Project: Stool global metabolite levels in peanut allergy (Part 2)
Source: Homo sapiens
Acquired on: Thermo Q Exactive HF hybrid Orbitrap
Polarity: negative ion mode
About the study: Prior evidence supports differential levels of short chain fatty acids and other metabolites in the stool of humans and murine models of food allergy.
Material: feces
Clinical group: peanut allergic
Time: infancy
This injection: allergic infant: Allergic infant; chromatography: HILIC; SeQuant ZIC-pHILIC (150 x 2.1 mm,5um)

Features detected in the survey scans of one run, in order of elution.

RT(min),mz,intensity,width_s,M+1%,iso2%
9.14,115.0751,1.4e5,9,-,-
9.14,131.0341,1.0e5,13,-,-
9.14,319.1395,8.5e4,10,-,-
9.14,76.9689,6.3e4,10,-,-
9.14,228.0263,6.0e4,26,-,-
9.14,92.0205,5.2e4,10,-,-
9.14,96.9764,4.9e4,6,-,-
9.14,95.0491,4.8e4,9,-,-
9.14,189.0511,4.7e4,9,-,-
9.16,93.0335,1.8e5,13,-,-
9.16,249.0976,1.6e5,12,-,-
9.16,223.0438,1.1e5,10,-,-
9.16,173.0450,7.9e4,20,-,-
9.16,123.0444,7.5e4,12,-,-
9.16,112.0508,5.4e4,6,-,-
9.16,165.0552,5.3e4,26,-,-
9.16,408.1325,5.0e4,7,-,-
9.16,367.1055,5.0e4,6,-,-
9.16,74.9927,5.0e4,12,-,-
9.16,316.0885,4.9e4,17,-,-
9.16,416.1788,4.8e4,10,-,-
9.18,100.0395,1.3e5,10,-,-
9.18,342.1190,1.1e5,12,-,-
9.18,258.1820,1.0e5,21,-,-
9.18,106.0215,1.0e5,12,-,-
9.18,117.0549,9.5e4,28,-,-
9.18,104.9993,8.1e4,15,-,-
9.18,101.0598,7.1e4,9,-,-
9.18,123.9013,6.0e4,18,-,-
9.18,335.0982,5.4e4,11,-,-
9.18,275.0754,5.1e4,9,-,-
9.18,372.1510,4.7e4,12,-,-
9.21,282.0843,3.5e5,22,14,-
9.21,144.9748,2.6e5,83,-,-
9.21,154.0616,2.3e5,11,-,-
9.21,121.0287,2.2e5,17,-,-
9.21,179.0113,1.9e5,17,-,-
9.21,116.0476,1.4e5,19,-,-
9.21,359.1195,1.3e5,12,-,-
9.21,90.9704,1.3e5,16,-,-
9.21,143.0708,7.5e4,27,-,-
9.21,95.9793,6.1e4,71,-,-
9.24,370.1353,3.3e5,16,19,-
9.24,329.1086,1.1e5,12,-,-
9.24,461.1507,8.7e4,12,-,-
9.24,433.1561,6.7e4,14,-,-
9.24,266.0760,6.1e4,16,-,-
9.24,134.0464,5.5e4,19,-,-
9.24,219.0312,5.4e4,9,-,-
9.24,433.1943,5.2e4,22,-,-
9.24,94.9631,4.9e4,23,-,-
9.26,289.1042,2.5e5,13,-,-
9.26,155.0014,2.4e5,14,-,-
9.26,88.8243,6.6e4,9,-,-
9.26,103.9981,6.5e4,25,-,-
9.26,89.2231,6.3e4,9,-,-
9.26,263.0576,6.2e4,9,-,-
9.26,109.0286,5.3e4,17,-,-
9.26,166.9566,4.7e4,13,-,-
9.29,178.0340,2.2e5,14,-,-
9.29,281.0878,2.1e5,18,-,-
9.29,131.0343,1.7e5,18,-,-
9.29,149.0772,1.6e5,8,-,-
9.29,357.0758,1.4e5,16,30,-
9.29,149.0126,1.2e5,16,-,-
9.29,431.1404,9.8e4,20,-,-
9.29,233.0662,9.7e4,23,-,-
9.29,299.0981,9.6e4,12,-,-
9.29,121.0500,7.3e4,4,-,-
9.29,327.0934,6.5e4,11,-,-
9.29,307.0840,5.8e4,10,-,-
9.29,403.1452,5.2e4,13,-,-
9.29,392.1194,5.0e4,16,-,-
9.32,143.1072,1.7e5,15,-,-
9.32,120.0691,9.7e4,6,-,-
9.32,129.0186,8.8e4,15,-,-
9.32,344.0830,8.3e4,17,-,-
9.32,127.0394,7.9e4,11,-,-
9.32,295.0793,6.9e4,13,-,-
9.32,386.1302,6.3e4,11,-,-
9.32,337.0950,5.3e4,18,-,-
9.32,335.1461,5.1e4,14,-,-
9.32,147.0657,5.1e4,8,-,-
9.34,164.0713,6.3e4,29,-,-
9.36,101.0234,2.0e5,21,-,-
9.36,114.0328,1.4e5,12,-,-
9.36,88.0394,1.2e5,41,-,-
9.36,277.0862,1.2e5,12,-,-
9.36,171.0405,7.2e4,14,-,-
9.36,99.0438,7.0e4,9,-,-
9.36,459.1358,6.2e4,20,-,-
9.38,114.0767,1.2e5,9,-,-
9.38,122.0848,7.7e4,8,-,-
9.38,132.0295,7.4e4,5,-,-
9.40,259.1300,2.5e5,32,-,-
9.40,166.0538,1.9e5,9,-,-
9.40,201.1245,5.3e4,11,-,-
9.42,197.0451,1.3e5,18,-,-
9.42,146.0817,8.5e4,15,-,-
9.42,201.1238,7.3e4,15,-,-
9.42,533.1725,6.5e4,11,-,-
9.42,309.0997,5.6e4,14,-,-
9.42,176.9981,5.0e4,14,-,-
9.42,96.9764,4.7e4,26,-,-
9.44,120.0691,2.1e5,9,-,-
9.44,115.0754,9.7e4,27,-,-
9.44,99.0442,9.3e4,17,-,-
9.44,144.0377,8.2e4,14,-,-
9.44,189.0398,7.6e4,25,-,-
9.44,263.0774,6.6e4,17,-,-
9.44,157.0502,6.0e4,11,-,-
9.46,323.0980,1.6e5,27,-,-
9.46,472.1673,1.6e5,10,18,-
9.46,429.1252,9.9e4,10,-,-
9.46,216.0984,8.1e4,15,-,-
9.46,151.0393,7.7e4,14,-,-
9.46,401.1298,5.9e4,10,-,-
9.46,103.9976,5.5e4,28,-,-
9.46,235.1702,5.4e4,21,-,-
9.46,337.0776,5.1e4,16,-,-
9.46,366.1404,4.9e4,12,-,-
9.49,170.9964,3.4e5,10,-,-
9.49,187.1083,1.7e5,12,5,-
9.49,251.1506,1.2e5,11,-,-
9.49,207.0328,1.1e5,12,-,-
9.49,190.0716,1.1e5,13,-,-
9.52,314.0730,1.9e5,12,13,-
9.52,273.0591,1.1e5,13,-,-
9.52,269.0701,9.2e4,14,-,-
9.52,405.1150,9.1e4,19,-,-
9.52,457.1667,7.0e4,8,-,-
9.52,154.0140,6.6e4,13,-,-
9.52,114.0189,6.6e4,11,-,-
9.52,123.9015,6.4e4,16,-,-
9.52,203.0919,5.3e4,12,-,-
9.52,403.1455,5.3e4,9,-,-
9.52,252.0182,4.7e4,23,-,-
9.54,91.0275,1.6e5,25,-,-
9.54,269.0158,1.5e5,13,-,-
9.54,520.2263,1.2e5,23,-,-
9.54,185.0928,7.0e4,21,-,-
9.54,457.1201,4.7e4,6,-,-
9.54,454.1331,4.7e4,8,-,-
9.57,246.1094,2.2e5,20,14,-
9.57,294.1194,7.4e4,19,-,-
9.57,299.0635,5.9e4,15,-,-
9.57,364.1253,5.8e4,12,-,-
9.60,166.0364,2.6e5,5,-,-
9.60,287.0521,2.1e5,14,15,-
9.60,180.1102,1.4e5,17,-,-
9.60,542.1737,1.0e5,11,32,-
9.60,356.1198,9.8e4,14,-,-
9.60,294.0877,8.2e4,11,-,-
9.60,103.0392,7.9e4,23,-,-
9.60,287.0985,5.4e4,8,-,-
9.60,286.1776,4.9e4,17,-,-
9.62,202.0482,3.2e5,17,13,-
9.62,419.1053,2.9e5,9,13,-
9.62,145.0499,1.7e5,14,-,-
9.62,170.9964,1.4e5,9,-,-
9.62,373.0638,1.0e5,11,-,-
9.62,333.1093,9.6e4,13,-,-
9.62,293.0685,8.5e4,13,-,-
9.62,250.0932,7.8e4,19,-,-
9.62,248.0594,6.4e4,13,-,-
9.62,397.0601,5.7e4,15,-,-
9.62,166.0507,5.2e4,12,-,-
9.62,117.0186,5.0e4,11,-,-
9.65,276.0546,3.5e5,14,12,9
9.65,271.0671,1.9e5,9,-,-
9.65,279.0534,1.8e5,14,-,-
9.65,291.1021,6.1e4,11,-,-
9.65,229.0462,5.5e4,17,-,-
9.65,94.9630,4.9e4,18,-,-
9.65,76.9689,4.8e4,16,-,-
9.67,111.0192,9.2e4,34,-,-
9.67,180.1086,7.2e4,9,-,-
9.67,373.1109,6.4e4,13,-,-
9.67,332.1465,6.1e4,17,-,-
9.67,426.1257,5.3e4,17,-,-
9.70,131.0706,1.8e5,17,-,-
9.70,236.0771,1.1e5,13,-,-
9.70,343.0890,1.1e5,11,-,-
9.70,95.9792,8.3e4,16,-,-
9.70,439.0902,6.5e4,8,-,-
9.70,370.0771,5.5e4,9,-,-
9.70,128.0710,4.9e4,6,-,-
9.70,117.0183,4.8e4,17,-,-
9.70,88.9928,4.7e4,17,-,-
9.73,166.9799,2.0e5,9,-,-
9.73,173.0813,1.5e5,12,-,-
9.73,200.0558,1.1e5,17,-,-
9.73,171.1383,1.0e5,17,-,-
9.73,128.0346,7.7e4,21,-,-
9.73,122.0240,7.6e4,14,-,-
9.73,115.0393,7.2e4,42,-,-
9.73,586.1622,6.9e4,8,-,-
9.73,230.0164,6.1e4,9,-,-
9.73,175.1030,5.5e4,14,-,-
9.73,413.1296,5.0e4,17,-,-
